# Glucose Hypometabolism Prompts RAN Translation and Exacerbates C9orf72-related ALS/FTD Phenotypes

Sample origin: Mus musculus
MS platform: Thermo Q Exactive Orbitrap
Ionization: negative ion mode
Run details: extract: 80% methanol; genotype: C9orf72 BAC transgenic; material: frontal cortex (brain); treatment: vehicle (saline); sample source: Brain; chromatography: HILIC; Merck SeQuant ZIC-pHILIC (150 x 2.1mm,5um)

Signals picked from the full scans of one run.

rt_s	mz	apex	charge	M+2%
455	173.045	4.8e4	-	-
455	369.133	3.9e4	-	-
455	199.038	3.7e4	-	-
455	100.040	3.5e4	-	-
455	119.038	3.5e4	-	-
455	312.112	2.6e4	-	-
455	119.001	2.5e4	-	-
455	391.129	1.9e4	-	-
455	285.094	1.9e4	-	-
456	373.077	1.6e5	1	-
456	340.070	1.6e5	1	-
456	322.060	1.0e5	-	-
456	322.009	9.8e4	-	-
456	135.045	5.6e4	-	-
456	319.076	5.3e4	-	-
456	202.026	5.1e4	-	-
456	149.944	3.4e4	-	-
456	355.016	3.0e4	-	-
456	339.086	3.0e4	-	-
456	244.031	2.6e4	-	-
456	225.098	2.3e4	-	-
456	188.036	2.1e4	-	-
456	193.071	1.9e4	-	-
457	230.047	2.0e5	1	-
457	196.028	8.3e4	-	-
457	184.061	2.8e4	-	-
457	344.111	2.5e4	-	-
457	312.050	2.1e4	-	-
457	149.043	1.9e4	-	-
458	122.025	1.5e5	-	-
458	125.900	7.0e4	-	-
458	209.989	2.4e4	-	-
458	258.075	2.3e4	-	-
458	134.865	1.9e4	-	-
458	165.040	1.7e4	-	-
460	170.997	1.4e5	-	-
460	132.868	3.3e4	-	-
460	199.072	1.9e4	-	-
461	137.987	5.8e4	-	-
461	210.931	5.8e4	-	-
461	192.023	5.5e4	-	-
462	118.051	4.2e4	-	-
462	141.022	2.5e4	-	-
464	352.088	9.5e4	-	-
464	283.028	7.8e4	-	-
464	334.078	2.9e4	-	-
464	350.109	2.4e4	-	-
464	140.973	1.8e4	-	-
464	338.998	1.8e4	-	-
465	174.992	1.3e5	-	-
465	313.931	2.9e4	-	-
465	168.836	2.6e4	-	-
465	334.027	2.5e4	-	-
465	328.964	2.3e4	-	-
465	236.992	2.3e4	-	-
465	292.946	2.1e4	-	-
465	202.012	1.9e4	-	-
465	172.830	1.9e4	-	-
465	447.034	1.8e4	-	-
466	208.934	1.7e5	-	-
466	170.833	4.2e4	-	-
466	148.033	3.1e4	-	-
466	141.011	3.0e4	-	-
466	390.981	2.6e4	-	-
466	286.912	2.3e4	-	-
466	234.976	2.2e4	-	-
466	340.126	1.9e4	-	-
466	130.957	1.8e4	-	-
466	163.025	1.7e4	-	-
468	223.020	1.5e5	-	-
468	116.972	5.4e4	-	-
468	209.030	4.4e4	-	-
468	263.111	3.6e4	-	-
468	233.978	3.3e4	-	-
468	463.012	2.6e4	-	-
468	220.996	2.2e4	-	-
469	328.045	4.9e4	-	-
469	336.898	3.8e4	-	-
469	340.924	3.3e4	-	-
469	141.023	3.0e4	-	-
469	143.046	2.9e4	-	-
469	143.991	2.2e4	-	-
469	134.025	2.1e4	-	-
469	345.015	2.1e4	-	-
470	366.963	9.6e4	-	-
470	217.083	8.3e4	-	-
470	348.953	4.9e4	-	-
470	352.104	3.7e4	-	-
470	204.970	3.3e4	-	-
470	258.921	3.2e4	-	-
470	215.128	2.7e4	-	-
470	172.025	2.3e4	-	-
470	133.052	2.2e4	-	-
470	163.051	2.1e4	-	-
470	138.031	2.0e4	-	-
472	128.072	5.3e4	-	-
472	263.012	4.2e4	-	-
472	272.972	4.2e4	-	-
472	256.996	3.5e4	-	-
472	274.112	3.0e4	-	-
472	385.025	2.7e4	-	-
472	328.984	2.7e4	-	-
472	187.072	1.9e4	-	-
473	289.985	1.4e5	-	-
473	186.036	9.9e4	-	-
473	305.023	7.7e4	-	-
473	233.077	7.3e4	-	-
473	181.009	6.3e4	-	-
474	177.957	9.9e4	-	-
474	135.027	8.2e4	-	-
474	146.082	8.0e4	-	-
474	381.009	7.8e4	-	-
474	179.955	5.3e4	-	-
474	246.981	4.8e4	-	-
475	192.998	1.9e5	-	-
475	114.024	1.4e5	-	-
475	293.033	1.3e5	-	-
475	298.989	1.2e5	-	-
475	231.036	1.2e5	-	-
475	261.046	4.9e4	-	-
477	925.706	1.2e5	-	-
477	310.114	6.1e4	-	-
477	212.834	2.3e4	-	-
477	174.002	2.3e4	-	-
478	71.014	2.6e5	-	-
478	262.989	2.4e5	-	-
478	185.012	1.7e5	-	-
478	211.008	9.9e4	-	-
478	290.983	9.9e4	-	-
478	277.024	9.7e4	-	-
478	300.112	7.1e4	-	-
478	387.026	2.9e4	-	-
479	281.051	2.7e5	-	-
479	263.041	2.6e5	-	-
479	186.973	2.1e5	-	-
479	187.053	1.8e5	-	-
479	126.998	1.1e5	-	-
479	280.067	1.1e5	-	-
479	94.990	7.2e4	-	-
479	192.002	3.0e4	-	-
479	365.966	2.8e4	-	-
479	175.042	2.5e4	-	-
480	133.031	9.3e4	-	-
482	269.979	2.0e5	-	-
482	126.031	1.3e5	-	-
482	271.975	9.4e4	-	-
482	348.953	5.2e4	-	-
482	146.983	3.1e4	-	-
483	72.993	7.1e4	-	-
483	213.004	5.2e4	-	-
483	290.990	3.1e4	-	-
483	264.044	3.1e4	-	-
483	168.066	2.0e4	-	-
484	198.075	1.4e5	-	-
484	194.906	1.1e5	-	-
484	289.037	4.6e4	-	-
484	284.267	2.8e4	-	-
485	125.900	6.1e4	-	-
485	113.989	2.1e4	-	-
486	89.038	6.3e4	-	-
486	313.931	5.4e4	-	-
486	89.115	4.4e4	-	-
486	217.035	4.4e4	-	-
486	372.116	4.4e4	-	-
486	313.114	3.6e4	-	-
486	336.899	3.4e4	-	-
488	154.947	8.0e4	-	-
488	259.058	5.6e4	-	-
488	256.095	3.9e4	-	-
488	154.051	3.1e4	-	-
489	364.087	1.7e5	-	-
489	228.000	9.4e4	-	-
489	143.021	4.8e4	-	-
489	286.912	3.5e4	-	-
489	288.021	3.0e4	-	-
490	208.934	1.9e5	-	-
490	170.997	1.2e5	-	-
490	232.924	9.3e4	-	-
490	210.931	7.0e4	-	-
490	91.031	6.3e4	-	-
490	240.969	4.8e4	-	-
490	205.071	4.7e4	-	-
490	292.946	3.1e4	-	-
490	141.011	3.0e4	-	-
490	138.987	2.9e4	-	-
490	141.056	2.7e4	-	-
490	328.963	2.7e4	-	-
491	196.059	1.2e5	-	-
491	235.039	8.2e4	-	-
491	446.090	7.8e4	-	-
491	383.046	5.7e4	-	-
491	286.078	5.1e4	-	-
491	116.928	4.5e4	-	-
491	256.020	4.0e4	-	-
491	229.997	3.6e4	-	-
491	258.921	2.6e4	-	-
491	195.905	2.3e4	-	-
491	345.080	1.9e4	-	-
493	218.006	7.6e4	-	-
493	203.023	7.5e4	-	-
493	161.009	6.2e4	-	-
493	249.079	4.9e4	-	-
493	92.032	3.1e4	-	-
493	229.000	2.0e4	-	-
493	154.026	1.9e4	-	-
494	210.983	1.2e5	-	-
494	686.141	9.1e4	1	-
494	283.078	6.2e4	-	-
494	150.002	3.9e4	-	-
494	196.073	3.7e4	-	-
494	263.012	3.0e4	-	-
494	409.109	2.8e4	-	-
494	250.057	2.6e4	-	-
494	220.996	2.5e4	-	-
494	158.989	2.3e4	-	-
494	189.040	2.2e4	-	-
495	202.026	7.2e4	-	-
495	187.038	6.7e4	-	-
495	228.009	4.3e4	-	-
495	156.963	4.3e4	-	-
495	324.991	3.0e4	-	-
495	209.989	2.9e4	-	-
495	138.031	2.9e4	-	-
495	189.035	2.4e4	-	-
495	143.046	2.2e4	-	-
496	211.082	1.6e5	-	-
496	98.967	4.5e4	-	-
496	287.008	3.2e4	-	-
496	134.865	2.3e4	-	-
496	143.991	2.3e4	-	-
496	185.118	2.3e4	-	-
496	145.087	1.9e4	-	-
497	308.081	1.0e5	-	-
497	154.087	4.8e4	-	-
497	158.910	4.6e4	-	-
497	127.897	4.0e4	-	-
497	141.022	3.2e4	-	-
497	391.020	3.2e4	-	-
497	252.145	2.4e4	-	-
497	141.061	2.1e4	-	-
497	169.050	2.1e4	-	-
499	151.018	7.0e4	-	-
499	204.088	5.1e4	-	-
499	189.088	3.5e4	-	-
499	325.967	2.1e4	-	-
500	89.003	1.3e5	-	-
500	280.103	1.0e5	-	-
500	322.114	7.4e4	-	-
500	344.029	5.9e4	-	-
500	357.089	5.9e4	-	-
500	147.066	4.9e4	-	-
500	250.145	4.1e4	-	-
500	151.036	3.5e4	-	-
500	150.056	2.9e4	-	-
500	159.102	2.7e4	-	-
500	361.063	2.4e4	-	-
500	150.020	2.1e4	-	-
500	139.007	2.0e4	-	-
501	128.030	1.2e5	-	-
501	128.039	9.8e4	-	-
501	309.015	2.5e4	-	-
501	128.025	2.1e4	-	-
501	291.156	2.0e4	-	-
502	112.999	2.6e5	-	-
502	319.078	1.7e5	1	-
502	279.060	9.6e4	-	-
502	292.041	4.5e4	-	-
502	139.051	4.0e4	-	-
502	150.017	4.0e4	-	-
502	257.078	3.8e4	-	-
502	171.020	3.4e4	-	-
502	368.027	3.3e4	-	-
502	281.065	2.8e4	-	-
502	345.141	2.8e4	-	-
502	234.158	2.7e4	-	-
502	158.126	2.6e4	-	-
502	177.019	2.2e4	-	-
502	111.045	1.9e4	-	-
504	135.971	2.5e5	-	-
504	325.042	2.0e5	1	-
504	108.020	1.2e5	-	-
504	156.912	7.4e4	-	-
504	303.000	5.8e4	-	-
504	176.056	5.1e4	-	-
504	286.024	3.9e4	-	-
504	224.023	3.6e4	-	-
504	271.068	3.2e4	-	-
504	199.170	2.8e4	-	-
504	374.044	2.7e4	-	-
504	384.053	2.3e4	-	-
504	212.835	2.2e4	-	-
504	148.040	1.8e4	-	-
505	150.976	9.7e4	-	-
505	352.124	8.6e4	-	-
505	315.032	5.1e4	-	-
505	154.051	3.9e4	-	-
505	151.015	3.8e4	-	-
505	303.997	3.6e4	-	-
505	151.007	2.6e4	-	-
505	337.014	2.4e4	-	-
505	172.025	2.4e4	-	-
505	211.041	2.0e4	-	-
505	124.051	1.9e4	-	-
505	375.115	1.8e4	-	-
506	122.025	1.7e5	-	-
506	321.051	8.5e4	-	-
506	343.053	5.0e4	-	-
506	128.074	3.2e4	-	-
506	163.003	3.0e4	-	-
506	171.013	2.9e4	-	-
506	152.072	2.7e4	-	-
506	187.109	2.4e4	-	-
506	242.966	2.4e4	-	-
506	254.961	2.2e4	-	-
506	185.057	2.2e4	-	-
506	178.051	1.9e4	-	-
506	96.987	1.9e4	-	-
506	188.056	1.8e4	-	-
506	216.998	1.8e4	-	-
507	379.977	5.7e4	-	-
507	153.026	2.1e4	-	-
507	463.012	1.8e4	-	-
508	189.004	1.1e5	-	-
508	149.944	3.7e4	-	-
508	119.001	2.4e4	-	-
510	89.047	2.6e5	-	-
510	307.043	1.8e5	-	-
510	347.036	1.3e5	-	-
510	271.105	3.0e4	-	-
510	329.026	2.3e4	-	-
510	289.140	2.1e4	-	-
510	276.931	2.1e4	-	-
510	179.014	1.9e4	-	-
511	313.931	9.7e4	-	-
511	125.900	9.4e4	-	-
511	131.010	5.7e4	-	-
511	132.868	3.6e4	-	-
511	237.950	3.3e4	-	-
511	339.105	2.6e4	-	-
511	125.043	2.1e4	-	-
512	302.122	6.0e4	-	-
512	265.030	2.6e4	-	-
512	218.139	2.2e4	-	-
512	250.130	2.0e4	-	-
513	286.078	1.3e5	-	-
513	256.059	5.7e4	-	-
513	372.116	3.7e4	-	-
513	259.059	3.5e4	-	-
513	155.071	3.1e4	-	-
513	379.099	2.8e4	-	-
513	119.000	2.3e4	-	-
513	202.072	2.1e4	-	-
513	196.074	2.1e4	-	-
513	258.056	1.9e4	-	-
513	204.124	1.8e4	-	-
515	223.082	2.6e5	1	-
515	206.103	2.0e5	1	-
515	349.125	1.2e5	-	-
515	205.071	8.2e4	-	-
515	169.087	6.2e4	-	-
515	364.052	4.5e4	-	-
515	303.055	4.5e4	-	-
515	327.056	2.7e4	-	-
515	163.051	1.8e4	-	-
516	263.097	2.3e5	-	-
516	175.025	1.6e5	-	-
516	220.082	1.6e5	-	-
516	280.103	1.4e5	-	-
516	347.025	1.3e5	-	-
516	209.066	7.9e4	-	-
516	234.033	7.8e4	-	-
516	130.014	5.9e4	-	-
516	263.041	5.9e4	-	-
516	198.090	5.4e4	-	-
516	215.994	5.4e4	-	-
516	252.145	4.2e4	-	-
516	253.050	4.1e4	-	-
516	361.088	4.0e4	-	-
516	100.040	3.5e4	-	-
516	132.066	3.0e4	-	-
516	169.062	3.0e4	-	-
516	250.057	2.8e4	-	-
516	195.044	2.7e4	-	-
516	219.098	2.5e4	-	-
516	154.062	1.9e4	-	-
516	269.075	1.8e4	-	-
517	169.098	1.2e5	-	-
517	228.083	7.7e4	-	-
517	225.109	7.3e4	-	-
517	125.900	6.7e4	-	-
517	308.099	6.2e4	-	-
517	283.029	6.2e4	-	-
517	266.088	3.0e4	-	-
517	177.034	2.4e4	-	-
517	269.087	2.3e4	-	-
517	118.014	2.0e4	-	-
517	238.129	1.8e4	-	-
518	343.187	1.1e5	1	-
518	272.062	4.2e4	-	-
518	425.190	2.5e4	-	-
